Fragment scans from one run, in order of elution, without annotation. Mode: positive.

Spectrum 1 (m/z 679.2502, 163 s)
# Intense
337.1048, 365.1341
# Moderate
339.0805, 366.1341
# Faint
163.0711, 242.7267, 338.0873, 365.0491, 389.1578, 503.3159

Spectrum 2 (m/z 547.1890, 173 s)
# Intense
337.1042
# Moderate
233.0785, 338.1093
# Faint
187.1005, 234.0892, 336.9211, 339.0940, 351.2169, 404.9987, 407.0668

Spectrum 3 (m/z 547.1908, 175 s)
# Intense
337.1034
# Moderate
160.9932, 233.0714, 338.1085, 513.1477
# Faint
178.9858, 273.0113, 335.1907, 407.0412, 433.9043

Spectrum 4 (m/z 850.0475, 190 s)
# Intense
807.9663, 808.0187
# Moderate
233.0891, 306.9989, 317.9416, 329.9709, 372.9669, 387.1950, 807.8217, 850.0544

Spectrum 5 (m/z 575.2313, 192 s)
# Intense
337.1099, 365.1378
# Moderate
233.0932, 254.0849, 261.1136, 279.1653, 337.0748, 339.2101, 365.0321, 366.1531

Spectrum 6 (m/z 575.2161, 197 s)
# Intense
337.1062, 365.1321
# Moderate
261.1036, 321.2015, 365.0382, 365.0982, 366.1411, 367.1255, 426.1619, 517.1345

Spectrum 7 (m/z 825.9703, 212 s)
# Intense
825.9672
# Moderate
229.9179, 247.9553, 338.1121, 353.9502, 384.9430, 420.9882, 565.9703, 695.9526, 735.3778

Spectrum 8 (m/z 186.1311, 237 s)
# Intense
163.1147, 186.1317
# Moderate
127.0947, 144.1392, 164.1171, 165.1180, 170.0620, 181.0888, 181.1272, 182.1284

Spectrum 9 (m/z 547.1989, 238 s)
# Intense
337.1048
# Moderate
233.0803, 337.0475, 338.1079
# Faint
160.1884, 197.0029, 258.1229, 338.0795, 442.0605, 469.0166

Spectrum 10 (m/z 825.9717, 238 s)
# Intense
825.9774
# Moderate
245.8820, 247.8869, 335.8725, 340.2298, 348.9707, 357.8925, 530.8132, 581.9271, 675.8262

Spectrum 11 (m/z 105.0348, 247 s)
# Intense
105.0334
# Moderate
77.0365

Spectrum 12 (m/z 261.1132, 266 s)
# Intense
175.0830, 203.0489, 207.0808, 243.1991, 245.0880
# Moderate
209.0438, 219.2542, 259.2127

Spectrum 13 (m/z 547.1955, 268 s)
# Intense
337.1043
# Moderate
233.0819, 338.1053
# Faint
178.9998, 234.0734, 259.0526, 285.0806, 339.1889, 399.1024, 526.9733

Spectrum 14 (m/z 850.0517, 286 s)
# Intense
808.0056
# Moderate
161.0242, 227.9396, 229.9327, 443.0073, 532.2701, 676.9550, 807.9295, 809.0076, 850.0574

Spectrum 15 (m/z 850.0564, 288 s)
# Intense
807.9948
# Moderate
176.0652, 253.9665, 292.9249, 337.0953, 517.1907, 655.9669, 808.4723, 808.8929, 809.0156

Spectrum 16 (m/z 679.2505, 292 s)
# Intense
365.1361
# Moderate
337.1057, 338.1146, 366.1417
# Faint
338.0562, 341.2601, 365.0347, 366.0555, 366.2598, 367.1416

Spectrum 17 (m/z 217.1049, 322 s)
# Intense
105.0351
# Moderate
106.0422, 160.9907, 184.1087, 195.0195, 196.9978, 197.0182, 197.9926, 215.0215
# Faint
152.1545

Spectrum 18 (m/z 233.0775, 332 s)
# Intense
233.0791
# Faint
144.8860, 148.1565, 160.9921, 223.0220

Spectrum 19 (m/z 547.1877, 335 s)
# Intense
337.1035
# Moderate
233.0742, 338.1107
# Faint
235.0721, 336.9971, 337.0423, 341.0218, 407.0550, 444.0567, 509.3468

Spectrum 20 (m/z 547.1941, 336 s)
# Intense
337.1049
# Moderate
233.0682, 338.1053
# Faint
258.9746, 337.0369, 366.0881, 378.1328, 441.0703, 449.2648, 531.2086

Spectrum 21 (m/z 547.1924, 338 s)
# Intense
337.1078
# Moderate
233.0769, 338.1065, 339.1075
# Faint
115.9642, 333.8859, 335.2005, 336.0590, 355.2186, 484.0918

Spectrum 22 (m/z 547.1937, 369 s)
# Intense
337.1077, 338.1111
# Moderate
233.0769, 241.0058
# Faint
233.0547, 338.0420, 442.0629, 453.1872, 512.1359, 544.9409

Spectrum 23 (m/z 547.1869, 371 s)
# Intense
337.1061
# Moderate
233.0728, 338.1124
# Faint
227.0206, 234.0855, 336.9546, 337.9830, 338.0849, 339.1108, 513.1792

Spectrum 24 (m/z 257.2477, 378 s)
# Intense
257.2516
# Moderate
89.0645, 105.0356, 117.0818, 139.1120, 163.0718, 167.0567, 193.9166
# Faint
220.1987, 239.1052

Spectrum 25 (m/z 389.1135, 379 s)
# Intense
223.0652
# Moderate
167.0609, 207.0239, 223.0353, 225.0328, 287.0216, 297.0866, 299.0246, 299.0638, 356.0755

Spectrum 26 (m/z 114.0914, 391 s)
# Intense
114.0930
# Faint
91.9962

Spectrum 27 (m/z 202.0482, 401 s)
# Intense
202.0497
# Moderate
161.1006, 167.0686
# Faint
153.9481, 162.0164

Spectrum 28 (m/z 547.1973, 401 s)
# Intense
337.1014
# Moderate
115.9578, 250.8820, 337.0172, 338.1108, 375.0762
# Faint
267.0481, 321.2105, 339.1317, 389.0335

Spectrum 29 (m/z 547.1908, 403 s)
# Intense
337.1053
# Moderate
233.0474, 233.0772, 338.0642, 338.1039, 339.1185
# Faint
209.9624, 301.1659, 338.1966, 429.1094

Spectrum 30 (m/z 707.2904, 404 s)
# Intense
365.1363
# Moderate
337.0923, 366.1410, 422.8304
# Faint
328.9660, 336.0932, 365.0416, 389.0403, 408.0646, 621.9966

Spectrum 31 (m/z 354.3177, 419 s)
# Intense
240.0630, 331.3028
# Moderate
112.9917, 139.1557, 222.0331, 226.8872, 245.2187, 331.2188, 332.1516, 332.3287

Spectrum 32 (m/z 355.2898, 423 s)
# Intense
117.0698, 147.0891, 314.2501, 331.2556, 331.2959, 332.3036, 333.3159, 335.3007
# Moderate
314.2880, 353.2622

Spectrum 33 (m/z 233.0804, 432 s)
# Intense
157.0305
# Moderate
115.5617, 166.9033

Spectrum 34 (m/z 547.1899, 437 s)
# Intense
337.0999
# Moderate
233.0509, 233.0780, 338.0916, 338.1110, 408.0533, 490.5646, 534.9406, 545.0983
# Faint
364.2090

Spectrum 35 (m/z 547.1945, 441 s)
# Intense
337.1065
# Moderate
233.0808, 337.0695, 338.1124
# Faint
233.0388, 337.0425, 339.1254, 339.2842, 407.0582, 478.7994

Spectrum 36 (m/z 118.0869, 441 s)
# Intense
118.0869
# Moderate
87.1463
# Faint
104.9200

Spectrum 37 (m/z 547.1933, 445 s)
# Intense
337.1036
# Moderate
233.0780, 337.0350, 338.0996, 340.2369, 347.1197, 391.2133, 423.1540, 443.0403, 526.9922

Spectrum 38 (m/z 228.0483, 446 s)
# Intense
149.0682

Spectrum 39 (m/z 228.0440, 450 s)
# Intense
228.0449
# Moderate
149.0575, 204.9607, 209.1577
# Faint
152.1542, 209.7721, 211.1005

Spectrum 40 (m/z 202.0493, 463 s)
# Intense
202.0520
# Faint
158.0998

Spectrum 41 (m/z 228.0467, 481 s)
# Intense
137.0612, 177.9373
# Moderate
123.0803, 132.8454, 178.9271, 185.2198, 203.0616

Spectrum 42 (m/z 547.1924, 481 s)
# Intense
337.1050
# Moderate
233.0574, 239.0974, 330.0246, 339.1260, 401.7533, 544.5043
# Faint
258.8233, 342.8706, 365.1505

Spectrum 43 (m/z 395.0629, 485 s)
# Intense
337.1029
# Moderate
300.7998, 319.3091, 336.9789, 337.0668, 338.0843, 368.1194, 389.9455
# Faint
217.0700, 337.2333

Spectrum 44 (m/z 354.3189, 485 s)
# Intense
331.3068
# Moderate
97.0426, 110.1053, 115.0801, 117.0773, 229.1847, 271.2082, 313.2931, 332.3034, 349.2984

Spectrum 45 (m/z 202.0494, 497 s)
# Intense
202.0517
# Faint
196.9636

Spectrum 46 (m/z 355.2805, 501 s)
# Intense
355.2830
# Moderate
334.8734
# Faint
162.9002, 190.0179, 201.0185, 221.2184, 222.0471, 310.0981, 350.3145, 353.2806

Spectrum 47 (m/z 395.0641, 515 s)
# Intense
337.1016
# Moderate
80.9521, 172.0405, 195.1039, 271.0668, 327.3870, 338.0996
# Faint
124.1165, 284.2314, 337.0353

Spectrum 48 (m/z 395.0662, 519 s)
# Intense
337.1085
# Moderate
80.9351, 149.0492, 210.1635, 212.0148, 224.8571, 225.0629, 265.0166, 338.0029
# Faint
337.0716

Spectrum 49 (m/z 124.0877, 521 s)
# Intense
124.0868
# Moderate
123.9637

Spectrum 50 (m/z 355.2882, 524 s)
# Intense
355.2849
# Moderate
217.9138, 297.8296, 313.1718, 353.2885
# Faint
168.0413, 173.8986, 315.0854

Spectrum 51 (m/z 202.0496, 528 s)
# Intense
160.9070, 162.9012, 178.9454, 187.0968

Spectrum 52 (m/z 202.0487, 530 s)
# Intense
143.9277, 160.0375

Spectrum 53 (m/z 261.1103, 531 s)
# Intense
261.1088
# Faint
259.0983

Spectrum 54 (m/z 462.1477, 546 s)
# Intense
359.0234, 445.1190
# Moderate
147.0695, 191.0035, 222.9998, 341.0189, 429.0626, 430.0707, 446.0887, 447.1070

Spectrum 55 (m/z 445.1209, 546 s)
# Intense
358.9837, 359.0306, 429.0859
# Moderate
259.0327, 341.0250, 360.0362, 361.0093, 430.0465, 430.0922, 431.0771

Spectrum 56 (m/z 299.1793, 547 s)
# Intense
184.8926, 253.1777, 297.2415
# Moderate
226.9541

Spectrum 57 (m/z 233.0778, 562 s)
# Intense
233.0816
# Moderate
163.1106
# Faint
87.4469, 146.6169

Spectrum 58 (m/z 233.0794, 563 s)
# Intense
233.0795
# Faint
145.9617, 190.8808, 190.8999, 207.2142

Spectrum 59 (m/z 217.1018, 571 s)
# Intense
157.7051, 171.9269
# Moderate
149.5643

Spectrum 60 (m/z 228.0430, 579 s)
# Intense
228.0408
# Faint
97.7644, 128.4806

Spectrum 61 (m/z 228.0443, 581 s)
# Intense
228.0438
# Moderate
149.0640
# Faint
76.0795, 211.1409

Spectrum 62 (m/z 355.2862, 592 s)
# Intense
222.0580, 353.3817
# Moderate
297.2255

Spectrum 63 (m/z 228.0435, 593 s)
# Intense
90.9793, 127.0878, 158.9497, 186.9512, 186.9782
# Moderate
135.9636

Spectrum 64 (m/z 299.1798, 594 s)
# Intense
90.9708, 127.0728, 232.0434
# Moderate
187.0862, 233.0771, 252.8559

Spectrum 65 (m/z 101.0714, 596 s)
# Intense
101.0697
# Moderate
83.0572

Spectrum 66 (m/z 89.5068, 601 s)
# Intense
87.0033
# Faint
77.9908, 82.9247, 82.9377, 87.0799, 87.1161

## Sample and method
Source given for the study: Homo sapiens
Instrument: maXis
Study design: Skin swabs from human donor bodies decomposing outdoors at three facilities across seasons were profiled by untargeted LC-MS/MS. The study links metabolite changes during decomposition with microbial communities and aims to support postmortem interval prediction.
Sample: method: reverse phase C18, positive ESI, maXis II
Study: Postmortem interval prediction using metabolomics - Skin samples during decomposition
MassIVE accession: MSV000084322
